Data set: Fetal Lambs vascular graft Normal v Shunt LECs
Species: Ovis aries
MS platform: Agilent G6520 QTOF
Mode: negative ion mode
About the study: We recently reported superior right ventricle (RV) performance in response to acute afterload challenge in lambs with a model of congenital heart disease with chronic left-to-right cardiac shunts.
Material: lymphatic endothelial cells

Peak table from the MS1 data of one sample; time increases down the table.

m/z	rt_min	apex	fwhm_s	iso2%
278.944	7.24	1.4e3	52	-
881.363	7.27	4.6e3	32	-
881.446	7.27	2.8e3	13	-
1119.195	7.27	2.7e3	83	-
651.523	7.27	2.6e3	74	-
1107.534	7.29	1.4e3	85	-
1140.291	7.30	1.7e3	11	-
821.421	7.32	2.7e3	50	-
879.360	7.32	2.3e3	9	-
1025.261	7.32	1.8e3	15	-
319.231	7.32	1.8e3	161	-
190.911	7.34	1.6e3	9	-
1062.226	7.34	1.4e3	50	-
322.856	7.34	1.4e3	64	-
645.531	7.35	1.7e3	53	-
881.376	7.37	4.3e3	6	-
1024.268	7.37	3.0e3	97	-
434.858	7.39	1.5e3	50	-
966.814	7.39	1.5e3	11	-
240.970	7.39	1.5e3	18	-
157.123	7.40	2.0e3	81	-
857.374	7.40	1.9e3	64	-
318.934	7.40	1.4e3	6	-
1082.299	7.44	1.4e3	9	-
590.569	7.45	2.3e3	217	-
882.996	7.47	2.4e3	217	-
1061.233	7.47	2.1e3	64	-
1025.284	7.49	1.5e3	7	-
705.488	7.50	1.9e3	140	-
1140.317	7.50	1.9e3	4	-
216.925	7.54	1.7e3	75	-
1178.146	7.54	1.5e3	43	-
1054.260	7.54	1.4e3	9	-
883.358	7.55	5.3e3	41	-
305.215	7.55	2.0e3	9	-
1173.171	7.59	2.0e3	35	-
1145.508	7.59	1.4e3	125	-
647.617	7.59	1.4e3	4	-
589.570	7.60	2.1e3	216	-
1025.266	7.60	1.6e3	6	-
